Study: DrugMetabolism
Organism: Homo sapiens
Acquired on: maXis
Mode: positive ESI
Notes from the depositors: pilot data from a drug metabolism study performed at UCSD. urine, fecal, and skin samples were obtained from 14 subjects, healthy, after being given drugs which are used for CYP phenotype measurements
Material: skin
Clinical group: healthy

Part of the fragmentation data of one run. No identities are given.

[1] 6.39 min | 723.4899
Ion m/z,I
87.040,0.06
108.082,0.03
115.071,0.04
117.088,0.10
137.107,0.02
159.137,0.03
166.127,0.02
173.117,0.02
175.130,0.09
215.164,0.02
233.177,0.05
291.218,0.05
383.144,0.03
439.205,0.09
495.266,0.17
496.267,0.05
551.327,0.24
552.333,0.09
553.333,0.02
607.389,0.32
608.396,0.17
609.399,0.06
663.453,1.00
664.458,0.45
665.459,0.09
685.435,0.17
686.437,0.05
721.576,0.02

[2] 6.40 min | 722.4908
Ion m/z,I
87.040,0.02
99.075,0.02
101.092,0.03
108.083,0.03
115.072,0.04
117.087,0.09
137.104,0.02
166.127,0.03
175.130,0.08
195.151,0.02
233.177,0.03
291.216,0.03
383.144,0.07
439.203,0.05
440.199,0.02
495.268,0.27
496.267,0.09
551.330,0.32
552.333,0.13
607.391,0.34
608.393,0.16
609.401,0.04
663.453,1.00
664.458,0.54
665.460,0.12
666.466,0.02
685.438,0.15
686.431,0.02

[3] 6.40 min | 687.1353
Ion m/z,I
99.077,0.02
101.092,0.04
108.081,0.02
115.072,0.03
117.089,0.03
175.131,0.06
215.140,0.02
232.115,0.02
233.174,0.04
244.163,0.02
267.182,0.02
273.179,0.02
291.213,0.02
302.202,0.01
349.260,0.02
371.233,0.02
409.270,0.03
447.294,0.02
496.828,0.01
505.337,0.04
541.397,0.02
679.450,0.02
683.440,0.02
684.449,0.03
684.596,0.02
685.436,1.00
685.519,0.28
687.135,0.58

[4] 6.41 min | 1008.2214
Ion m/z,I
99.077,0.40
117.089,0.57
157.121,0.43
175.132,1.00
186.124,0.84
206.139,0.59
215.144,1.00
233.176,0.36
235.160,0.62
244.167,0.54
273.188,0.75
302.712,0.35
322.226,0.57
331.229,0.54
360.246,0.48
389.255,0.53
447.295,0.50
476.335,0.58
505.339,0.40
505.362,0.34
563.389,0.42
621.420,0.62
679.462,0.68
737.505,0.62
795.543,0.76
853.590,0.41
912.631,0.35
969.667,0.38

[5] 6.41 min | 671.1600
Ion m/z,I
87.039,0.24
99.076,0.44
101.090,0.13
108.082,0.74
115.073,0.28
117.088,1.00
137.104,0.63
157.120,0.37
159.136,0.13
166.126,0.61
175.131,0.83
185.117,0.13
186.122,0.42
195.147,0.34
195.807,0.26
215.147,0.33
224.171,0.16
233.175,0.57
244.164,0.33
255.235,0.22
273.206,0.15
279.197,0.15
389.251,0.23
447.293,0.20
505.334,0.28
563.371,0.17
621.416,0.28
667.550,0.12

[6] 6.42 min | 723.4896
Ion m/z,I
108.081,0.03
117.087,0.04
166.122,0.01
175.133,0.04
233.171,0.02
291.205,0.01
327.078,0.02
349.258,0.01
383.142,0.03
439.204,0.05
440.210,0.03
495.265,0.20
496.274,0.05
551.327,0.24
552.333,0.10
553.336,0.02
607.390,0.38
608.394,0.16
609.398,0.04
663.454,1.00
664.458,0.44
665.462,0.11
666.460,0.01
685.437,0.14
686.439,0.05

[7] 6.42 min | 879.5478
Ion m/z,I
217.104,1.00
218.109,0.16
219.106,0.01
283.262,0.02
295.262,0.02
308.278,0.01
341.348,0.01
686.799,0.01
799.072,0.01
875.148,0.01
875.641,0.15
876.644,0.10
877.602,0.03
877.656,0.06

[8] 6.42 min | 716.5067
Ion m/z,I
87.039,0.12
117.089,0.12
155.094,0.06
169.111,0.08
177.112,0.07
191.137,0.06
221.140,0.12
281.249,0.44
309.276,0.09
369.310,0.07
423.371,0.06
439.207,0.18
485.298,0.06
495.265,0.34
551.324,0.38
607.387,0.29
663.455,0.35
663.509,0.07
675.971,0.08
683.784,0.06
687.461,0.06
712.808,0.12
713.135,0.08
713.497,0.20
713.794,0.07
714.012,0.23
714.531,0.11
716.507,1.00

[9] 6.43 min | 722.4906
Ion m/z,I
87.040,0.02
99.078,0.01
108.082,0.02
115.072,0.02
117.088,0.05
137.106,0.02
166.126,0.01
175.131,0.04
233.172,0.02
291.217,0.01
327.081,0.01
383.143,0.04
384.142,0.02
439.205,0.04
495.266,0.17
496.269,0.05
551.329,0.29
552.332,0.11
553.332,0.02
607.393,0.38
608.396,0.17
609.399,0.02
663.454,1.00
664.457,0.48
665.463,0.10
666.471,0.01
685.437,0.09
686.437,0.03

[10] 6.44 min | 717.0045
Ion m/z,I
89.054,0.04
108.081,0.07
117.088,0.09
131.070,0.05
133.081,0.05
159.140,0.04
175.132,0.06
177.108,0.06
207.145,0.04
222.186,0.04
281.248,0.29
282.262,0.05
309.281,0.16
327.081,0.06
419.238,0.03
439.214,0.12
495.264,0.43
551.329,0.40
552.328,0.04
607.389,0.53
663.454,1.00
664.452,0.04
713.504,0.09
713.556,0.07
714.019,0.08
714.531,0.15
715.041,0.10
717.007,0.61

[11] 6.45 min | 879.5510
Ion m/z,I
117.094,0.02
135.097,0.01
217.104,1.00
218.108,0.09
219.104,0.02
221.142,0.02
259.159,0.02
294.209,0.02
295.261,0.04
353.199,0.01
545.353,0.01
647.443,0.01
663.450,0.01
800.539,0.01
875.635,0.11
876.126,0.01
876.642,0.11
877.606,0.04
877.709,0.02

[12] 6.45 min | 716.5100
Ion m/z,I
89.052,0.05
117.085,0.07
133.080,0.06
158.122,0.05
164.158,0.04
175.141,0.04
177.116,0.08
221.137,0.09
281.246,0.64
282.259,0.05
293.211,0.05
309.280,0.13
341.350,0.06
385.365,0.09
439.207,0.05
495.268,0.16
551.331,0.21
607.387,0.32
663.453,0.39
712.568,0.06
712.703,0.04
712.962,0.05
713.329,0.05
713.499,0.20
714.024,0.17
714.523,0.24
714.572,0.04
716.504,1.00

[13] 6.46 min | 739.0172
Ion m/z,I
89.054,0.07
99.077,0.08
117.087,0.27
133.081,0.16
166.125,0.08
175.132,0.18
186.122,0.10
233.174,0.12
247.828,0.08
267.178,0.08
281.249,0.22
299.059,0.10
309.285,0.09
325.226,0.08
380.243,0.08
409.265,0.11
415.039,0.07
438.787,0.09
447.297,0.07
467.313,0.08
503.110,0.07
505.340,0.07
554.378,0.07
583.397,0.07
736.038,0.17
736.539,0.30
737.039,0.10
739.020,1.00

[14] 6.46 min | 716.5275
Ion m/z,I
85.095,0.10
99.077,0.09
107.066,0.09
117.090,0.23
124.076,0.09
133.086,0.12
175.132,0.09
219.210,0.12
221.139,0.17
229.004,0.08
281.248,1.00
282.253,0.20
283.267,0.13
309.280,0.27
310.280,0.08
325.266,0.13
439.203,0.17
495.268,0.27
551.330,0.38
607.391,0.53
608.398,0.10
663.406,0.11
663.449,0.38
712.693,0.19
712.953,0.13
713.510,0.50
714.016,0.16
714.521,0.49

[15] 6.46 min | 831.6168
Ion m/z,I
89.054,0.06
117.086,0.12
118.094,0.07
159.138,0.08
166.098,0.06
173.077,0.34
175.132,0.11
186.122,0.07
207.148,0.09
214.139,0.07
217.175,0.06
233.174,0.06
244.168,0.06
269.250,0.23
270.247,0.10
271.266,0.06
273.184,0.08
283.259,0.09
295.264,0.09
302.206,0.06
447.290,0.06
505.337,0.06
679.464,0.06
828.601,0.07
828.665,0.11
829.033,0.06
829.612,0.12
831.618,1.00

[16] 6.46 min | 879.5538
Ion m/z,I
108.076,0.02
117.093,0.01
133.083,0.01
153.094,0.01
175.132,0.02
217.104,1.00
218.104,0.06
219.113,0.02
219.131,0.01
233.177,0.01
257.251,0.01
278.226,0.01
290.710,0.01
295.259,0.02
323.295,0.03
372.230,0.01
413.260,0.01
433.277,0.01
544.675,0.01
659.380,0.02
798.553,0.02
820.519,0.02
821.202,0.01
822.230,0.02
822.906,0.02
875.640,0.12
876.645,0.14
877.616,0.05

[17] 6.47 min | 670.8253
Ion m/z,I
81.027,0.26
87.039,0.24
99.077,0.36
101.091,0.43
108.082,1.00
115.072,0.18
117.088,1.00
137.105,0.44
157.120,0.25
159.134,0.17
166.126,0.77
175.131,0.81
186.123,0.32
195.145,0.48
195.803,0.21
206.138,0.17
215.151,0.36
224.172,0.19
233.175,0.46
244.162,0.16
255.230,0.17
259.848,0.16
291.216,0.17
447.291,0.37
505.338,0.33
563.380,0.30
667.537,0.23
669.109,0.17

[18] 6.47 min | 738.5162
Ion m/z,I
101.092,0.07
115.074,0.05
117.085,0.06
133.086,0.04
157.100,0.05
159.135,0.08
175.131,0.07
215.142,0.08
248.162,0.05
262.256,0.06
281.248,0.14
286.855,0.05
325.218,0.04
331.219,0.05
363.910,0.05
380.750,0.05
409.264,0.05
467.305,0.05
496.330,0.07
544.514,0.05
562.520,0.06
663.446,0.04
724.568,0.11
725.570,0.06
734.967,0.05
736.040,0.22
736.541,0.17
738.517,1.00

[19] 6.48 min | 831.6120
Ion m/z,I
89.059,0.06
117.088,0.05
157.125,0.10
168.130,0.05
173.076,0.14
175.132,0.09
186.122,0.04
233.174,0.05
236.168,0.07
269.247,0.12
280.200,0.04
291.217,0.05
297.279,0.07
322.218,0.05
331.243,0.05
356.924,0.04
389.271,0.05
438.288,0.06
447.295,0.04
563.387,0.06
664.446,0.05
827.546,0.08
827.646,0.09
827.722,0.05
828.215,0.05
828.643,0.06
829.608,0.05
831.612,1.00

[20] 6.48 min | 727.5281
Ion m/z,I
99.076,0.09
117.088,0.17
137.102,0.07
159.137,0.10
175.130,0.17
217.178,0.08
233.177,0.09
281.247,0.40
282.253,0.12
331.225,0.07
439.193,0.10
495.261,0.12
496.267,0.28
551.334,0.12
552.342,0.11
553.345,0.09
607.400,0.09
608.399,0.21
609.390,0.12
663.451,0.13
664.459,0.37
665.463,0.31
666.461,0.12
685.436,1.00
686.434,0.31
723.708,0.10
723.963,0.07
725.493,0.09

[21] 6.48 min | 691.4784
Ion m/z,I
108.083,0.12
115.073,0.25
117.091,0.28
159.138,0.17
166.129,0.21
175.129,0.20
195.146,0.18
195.809,0.13
215.148,0.22
231.157,0.11
233.173,0.14
234.182,0.13
275.219,0.14
281.257,0.11
309.282,0.49
503.317,0.12
678.644,0.11
687.127,0.24
687.467,0.53
687.804,0.94
688.141,0.42
688.430,0.12
688.470,0.24
689.455,0.18
689.496,0.22
689.536,0.20
689.836,0.14
691.481,1.00

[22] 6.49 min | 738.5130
Ion m/z,I
87.040,0.03
89.055,0.03
103.073,0.03
117.086,0.07
159.134,0.04
175.132,0.04
186.126,0.05
207.145,0.04
217.187,0.03
262.255,0.13
267.181,0.04
281.246,0.11
309.277,0.04
313.201,0.04
313.702,0.03
409.264,0.03
438.289,0.04
526.356,0.03
544.510,0.11
545.519,0.04
562.523,0.20
583.395,0.03
724.568,0.24
725.562,0.05
735.527,0.03
736.036,0.13
736.543,0.14
738.516,1.00

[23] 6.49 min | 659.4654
Ion m/z,I
108.084,0.04
133.084,0.05
137.107,0.04
166.114,0.04
175.134,0.13
177.109,0.05
231.169,0.05
233.175,0.04
234.184,0.05
251.049,0.06
255.239,0.15
283.264,0.14
335.245,0.04
337.098,0.07
363.177,0.06
411.363,0.07
412.368,0.10
421.369,0.04
439.205,0.08
488.329,0.05
495.264,0.35
551.329,0.29
552.331,0.07
607.389,0.32
608.402,0.08
656.987,0.09
657.514,0.10
659.473,1.00

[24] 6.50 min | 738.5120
Ion m/z,I
89.056,0.02
115.072,0.03
117.087,0.06
159.138,0.04
175.134,0.09
195.148,0.03
215.144,0.04
247.835,0.04
262.251,0.10
267.174,0.04
281.247,0.14
282.250,0.03
305.872,0.03
350.261,0.03
380.250,0.04
409.269,0.05
496.326,0.03
496.841,0.03
544.504,0.04
562.520,0.07
563.368,0.03
583.394,0.03
724.569,0.06
734.728,0.04
735.635,0.02
736.038,0.24
736.538,0.18
738.516,1.00

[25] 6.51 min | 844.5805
Ion m/z,I
128.156,0.03
175.134,0.06
177.119,0.05
186.116,0.05
231.156,0.05
243.153,0.04
269.249,0.04
273.192,0.05
505.335,0.06
514.356,0.03
515.361,0.05
554.866,0.04
619.433,0.05
675.474,0.06
679.451,0.03
682.635,0.04
718.090,0.05
767.415,0.06
800.587,0.03
840.575,0.04
841.515,0.05
841.601,0.07
841.701,0.05
842.104,0.14
842.586,0.28
842.655,0.07
842.720,0.04
844.576,1.00

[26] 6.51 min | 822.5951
Ion m/z,I
87.040,0.18
99.075,0.11
108.083,0.31
117.088,0.52
137.103,0.50
166.129,0.26
171.133,0.12
175.131,0.44
195.148,0.12
204.152,0.41
231.165,0.11
233.173,0.49
262.194,0.16
269.244,0.50
291.215,0.24
320.242,0.23
320.741,0.16
337.110,0.16
349.253,0.15
599.436,0.14
657.488,0.11
739.015,0.26
782.536,0.12
818.584,0.16
819.598,0.14
820.564,1.00
820.903,0.14
821.073,0.34

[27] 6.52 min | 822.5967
Ion m/z,I
87.041,0.31
99.077,0.21
101.093,0.22
108.083,0.73
115.071,0.38
117.087,0.84
137.103,0.16
157.119,0.17
159.136,0.20
166.126,0.26
175.131,0.89
177.114,0.14
204.152,0.44
224.174,0.14
233.174,1.00
234.174,0.18
262.197,0.37
269.247,0.34
283.262,0.15
291.216,0.28
291.721,0.16
349.258,0.19
407.293,0.18
425.312,0.22
483.348,0.17
820.572,0.78
820.691,0.15
821.069,0.79

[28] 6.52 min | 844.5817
Ion m/z,I
117.089,0.03
175.132,0.07
233.172,0.04
244.164,0.04
265.189,0.03
289.203,0.02
295.267,0.04
371.264,0.04
389.244,0.02
447.297,0.06
448.317,0.02
504.373,0.02
505.327,0.02
620.403,0.03
621.415,0.04
675.457,0.02
679.473,0.02
795.547,0.02
822.238,0.02
837.231,0.02
840.082,0.02
841.084,0.03
841.581,0.08
841.650,0.06
841.918,0.03
842.104,0.10
842.603,0.09
844.578,1.00

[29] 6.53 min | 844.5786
Ion m/z,I
87.040,0.02
99.075,0.02
117.081,0.02
137.107,0.04
175.135,0.04
186.125,0.02
196.123,0.02
215.148,0.02
233.176,0.02
244.166,0.03
269.252,0.02
273.697,0.02
302.208,0.03
447.295,0.02
679.457,0.02
795.530,0.02
834.101,0.02
840.578,0.02
841.069,0.02
841.583,0.04
841.683,0.03
842.049,0.02
842.102,0.08
842.239,0.02
842.349,0.03
842.577,0.07
842.692,0.02
844.581,1.00

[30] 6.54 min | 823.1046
Ion m/z,I
87.039,0.16
99.075,0.17
101.090,0.20
108.082,0.66
115.072,0.39
117.086,0.63
137.104,0.56
157.121,0.32
166.126,0.59
175.133,1.00
195.148,0.26
204.152,0.31
215.158,0.17
233.176,0.45
262.198,0.30
269.253,0.22
291.216,0.45
295.268,0.14
320.236,0.16
349.758,0.18
367.278,0.14
407.299,0.15
465.346,0.23
599.424,0.15
738.519,0.26
820.573,0.78
821.067,0.67
821.577,0.43

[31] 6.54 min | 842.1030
Ion m/z,I
99.080,0.22
101.090,0.25
117.088,0.78
157.119,0.26
163.077,0.24
175.128,0.29
186.125,0.34
233.172,0.36
244.158,0.28
269.251,0.67
273.189,0.37
291.215,0.29
295.255,0.45
312.302,0.25
389.261,0.46
407.303,0.22
425.314,0.35
445.268,0.26
447.298,0.32
505.333,0.23
563.377,0.34
738.490,0.28
838.576,0.31
839.569,0.59
839.634,0.26
840.080,1.00
840.595,0.71
842.111,0.58

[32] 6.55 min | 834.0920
Ion m/z,I
81.024,0.23
87.040,0.27
99.077,0.68
115.074,0.25
117.088,0.79
157.103,0.41
157.119,0.47
175.130,0.69
186.124,0.90
215.143,0.62
233.174,0.28
244.166,1.00
273.186,0.98
302.210,0.64
331.229,0.46
331.728,0.33
387.234,0.27
389.259,0.45
447.295,0.42
505.333,0.37
563.380,0.38
621.419,0.32
679.457,0.51
737.503,0.39
795.536,0.45
830.068,0.40
830.576,0.29
831.615,0.70

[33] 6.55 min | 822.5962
Ion m/z,I
87.042,0.21
99.077,0.41
101.094,0.24
108.082,0.25
115.072,0.33
117.086,0.62
133.084,0.10
137.106,0.44
146.110,0.11
157.119,0.33
166.125,0.43
175.130,1.00
195.149,0.37
204.153,0.44
215.163,0.12
224.170,0.11
233.175,0.69
262.194,0.54
269.251,0.13
291.219,0.30
291.724,0.19
349.257,0.19
483.352,0.13
739.019,0.16
819.594,0.14
820.569,0.81
820.905,0.11
821.067,0.89

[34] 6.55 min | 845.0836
Ion m/z,I
81.025,0.02
87.038,0.01
101.093,0.02
157.116,0.03
186.126,0.02
190.121,0.01
215.146,0.04
233.173,0.03
291.213,0.02
295.263,0.02
447.286,0.03
505.336,0.03
563.378,0.01
564.392,0.01
621.421,0.02
679.448,0.02
737.477,0.01
835.600,0.01
841.096,0.01
841.487,0.02
841.567,0.03
841.691,0.02
842.094,0.09
842.254,0.04
842.601,0.10
843.092,0.05
843.576,0.13
845.081,1.00

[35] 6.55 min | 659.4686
Ion m/z,I
89.056,0.11
108.084,0.13
115.070,0.08
117.087,0.11
157.124,0.09
159.133,0.10
175.129,0.18
177.113,0.09
178.119,0.09
255.230,0.24
275.220,0.07
283.263,0.07
284.262,0.08
371.148,0.09
395.364,0.07
402.801,0.08
495.263,0.17
551.326,0.15
598.152,0.08
607.383,0.24
608.417,0.10
656.608,0.11
656.994,0.08
657.491,0.18
657.530,0.14
657.659,0.20
657.940,0.08
659.472,1.00

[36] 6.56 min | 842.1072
Ion m/z,I
101.093,0.27
115.074,0.12
117.088,0.36
137.108,0.16
157.121,0.27
159.135,0.23
175.129,0.16
186.127,0.12
197.112,0.10
217.176,0.18
233.175,0.29
269.242,0.12
291.220,0.11
313.207,0.11
331.226,0.19
561.361,0.10
563.390,0.19
679.458,0.12
737.497,0.11
795.548,0.10
838.119,0.11
839.560,0.30
839.680,0.25
839.888,0.11
840.090,0.17
840.218,0.11
840.563,0.23
842.098,1.00

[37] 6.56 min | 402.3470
Ion m/z,I
102.085,0.04
117.958,0.07
121.107,0.03
137.057,0.06
138.064,0.04
145.042,0.06
150.062,0.04
163.073,0.19
164.079,0.07
173.131,0.04
177.092,0.14
178.093,0.06
191.106,0.09
206.132,0.04
215.131,0.03
231.108,0.04
250.936,0.03
297.004,0.04
337.992,0.04
347.975,0.04
348.993,0.04
358.978,0.04
360.186,0.05
368.998,0.04
371.001,0.04
377.999,0.04
400.309,0.21
402.349,1.00

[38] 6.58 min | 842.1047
Ion m/z,I
87.040,0.19
99.080,0.25
108.082,0.23
117.087,0.66
157.121,0.27
158.098,0.18
159.134,0.33
175.131,0.60
217.178,0.19
233.176,0.65
269.250,0.18
295.257,0.20
302.203,0.20
447.314,0.20
476.842,0.15
621.429,0.31
738.509,0.18
755.026,0.17
810.086,0.17
838.076,0.15
838.588,0.18
839.581,0.48
839.654,0.60
839.877,0.40
840.078,0.34
840.246,0.15
840.535,0.24
842.100,1.00

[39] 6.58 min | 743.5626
Ion m/z,I
87.039,0.12
101.093,0.12
108.080,0.13
117.086,0.17
137.104,0.11
157.122,0.11
160.140,0.06
166.125,0.12
195.148,0.09
224.164,0.09
233.177,0.10
267.176,0.08
269.253,0.10
283.263,0.06
291.215,0.15
297.280,0.07
300.725,0.06
377.215,0.06
380.764,0.06
561.349,0.06
717.002,0.06
739.536,0.14
739.614,0.12
740.033,0.10
740.514,0.08
741.577,0.16
741.689,0.06
743.561,1.00

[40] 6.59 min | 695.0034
Ion m/z,I
89.056,0.23
99.076,0.21
101.096,0.28
113.127,0.20
117.086,0.39
133.085,0.70
137.103,0.42
175.134,0.27
177.116,0.47
204.154,0.36
215.146,0.55
244.177,0.23
281.247,1.00
282.249,0.73
302.208,0.35
309.282,0.28
325.197,0.24
389.263,0.36
399.289,0.20
411.366,0.26
438.274,0.22
438.302,0.29
447.306,0.20
485.283,0.22
691.484,0.23
692.010,0.34
692.502,0.56
693.485,0.40

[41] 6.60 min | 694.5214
Ion m/z,I
89.055,0.14
99.076,0.12
108.082,0.21
115.074,0.16
117.087,0.25
133.083,0.35
137.103,0.14
149.135,0.12
157.115,0.10
159.131,0.12
175.129,0.20
177.113,0.25
185.116,0.12
195.802,0.10
215.149,0.24
244.163,0.14
253.851,0.18
281.248,1.00
282.253,0.10
309.276,0.19
389.254,0.12
447.306,0.12
505.342,0.11
679.476,0.10
691.474,0.13
691.515,0.12
692.017,0.27
692.516,0.22

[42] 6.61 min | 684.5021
Ion m/z,I
99.074,0.21
108.082,0.51
117.088,1.00
137.103,0.25
157.120,0.40
166.125,0.18
175.128,0.93
177.097,0.14
203.178,0.11
215.155,0.14
228.124,0.11
232.107,0.11
233.174,0.24
281.254,0.12
283.275,0.17
291.205,0.21
309.278,0.38
313.209,0.15
365.131,0.16
366.137,0.11
407.298,0.16
468.310,0.17
647.605,0.12
664.628,0.15
679.448,0.12
679.486,0.13
681.583,0.26
682.641,0.35

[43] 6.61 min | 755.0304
Ion m/z,I
124.085,0.09
133.084,0.21
151.102,0.09
155.108,0.09
164.107,0.10
202.168,0.09
248.830,0.09
269.248,0.30
281.246,0.26
282.254,0.11
283.252,0.12
309.284,0.20
309.318,0.11
411.360,0.18
484.925,0.10
496.333,0.14
509.362,0.10
525.389,0.11
529.331,0.10
552.361,0.09
587.417,0.11
691.854,0.10
751.516,0.19
751.923,0.10
752.026,0.36
752.555,0.30
753.045,0.20
755.031,1.00

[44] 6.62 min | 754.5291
Ion m/z,I
115.104,0.05
117.087,0.08
133.083,0.05
159.138,0.06
160.140,0.04
166.093,0.05
175.131,0.09
184.068,0.05
199.121,0.06
269.253,0.18
309.280,0.08
310.276,0.04
411.364,0.06
438.282,0.06
466.313,0.05
496.833,0.05
717.009,0.05
722.985,0.05
723.492,0.05
732.931,0.06
751.517,0.15
752.044,0.24
752.462,0.08
752.550,0.32
752.631,0.05
752.932,0.04
752.962,0.05
754.531,1.00

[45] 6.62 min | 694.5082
Ion m/z,I
87.037,0.10
89.055,0.27
108.083,0.17
117.087,0.30
133.085,0.23
137.101,0.16
175.128,0.20
177.107,0.28
195.147,0.16
215.142,0.21
224.173,0.15
233.113,0.11
233.174,0.28
234.835,0.12
273.190,0.14
281.247,1.00
282.248,0.16
309.282,0.35
341.342,0.14
356.293,0.10
389.251,0.15
398.277,0.12
409.245,0.11
447.298,0.14
499.520,0.20
691.498,0.15
691.539,0.11
692.021,0.14

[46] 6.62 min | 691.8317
Ion m/z,I
81.025,0.09
89.056,0.15
99.076,0.13
101.093,0.11
108.083,0.17
115.073,0.10
117.088,0.46
127.145,0.09
133.086,0.35
137.117,0.11
157.121,0.18
166.126,0.20
175.093,0.09
175.130,0.30
195.806,0.13
215.149,0.22
233.173,0.13
244.161,0.12
264.193,0.10
273.181,0.10
281.250,1.00
283.274,0.10
292.233,0.09
309.279,0.25
385.376,0.10
688.452,0.12
688.526,0.09
689.491,0.13

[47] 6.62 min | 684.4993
Ion m/z,I
87.043,0.14
101.093,0.20
108.080,0.39
115.073,0.30
117.087,0.92
133.081,0.24
159.133,0.31
166.127,0.27
175.133,1.00
176.142,0.16
204.154,0.20
217.167,0.16
233.171,0.86
247.828,0.16
280.191,0.19
291.216,0.35
305.871,0.24
309.277,0.46
327.260,0.18
366.143,0.16
555.368,0.14
646.598,0.23
664.620,0.51
665.624,0.17
681.332,0.17
681.459,0.21
682.609,0.20
682.662,0.18

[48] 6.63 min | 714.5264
Ion m/z,I
87.037,0.26
130.087,0.15
147.017,0.15
159.133,0.28
169.194,0.29
259.849,0.15
262.191,0.15
265.189,0.14
281.246,1.00
282.245,0.25
283.263,0.19
297.287,0.14
300.732,0.15
309.282,0.38
415.286,0.16
503.326,0.16
525.869,0.16
563.389,0.14
645.500,0.20
677.431,0.19
682.531,0.16
704.311,0.15
711.475,0.21
711.515,0.24
711.559,0.22
711.617,0.19
712.574,0.21
712.648,0.16

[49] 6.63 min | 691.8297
Ion m/z,I
87.041,0.12
89.056,0.10
108.083,0.25
115.072,0.15
117.088,0.32
133.083,0.17
137.104,0.09
155.106,0.07
166.126,0.14
175.132,0.33
177.110,0.17
195.150,0.22
204.156,0.08
215.153,0.08
215.822,0.08
219.212,0.08
221.135,0.09
233.173,0.11
281.246,1.00
282.255,0.19
302.708,0.07
317.885,0.07
387.236,0.11
505.337,0.08
521.381,0.18
563.382,0.09
688.452,0.10
689.510,0.07

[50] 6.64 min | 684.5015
Ion m/z,I
81.023,0.11
83.081,0.08
87.039,0.15
99.077,0.18
101.091,0.25
108.083,0.19
115.071,0.24
117.088,1.00
118.093,0.08
137.104,0.09
159.127,0.08
159.140,0.08
166.125,0.14
175.130,0.58
176.134,0.13
204.154,0.20
233.169,0.20
281.246,0.17
291.217,0.20
307.270,0.09
309.279,0.24
339.105,0.10
425.315,0.10
605.408,0.09
664.639,0.10
665.620,0.08
681.456,0.10
682.624,0.10

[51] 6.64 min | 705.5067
Ion m/z,I
80.049,0.12
89.055,0.23
99.077,0.13
108.085,0.17
115.070,0.13
117.088,0.36
159.134,0.12
166.126,0.20
175.129,0.21
177.117,0.17
207.145,0.20
210.113,0.18
211.101,0.11
217.185,0.15
233.176,0.11
241.223,0.11
281.249,0.83
282.260,0.23
291.209,0.15
297.286,0.20
309.277,0.21
358.271,0.20
365.139,1.00
366.133,0.26
402.795,0.11
603.406,0.14
702.555,0.19
702.792,0.19
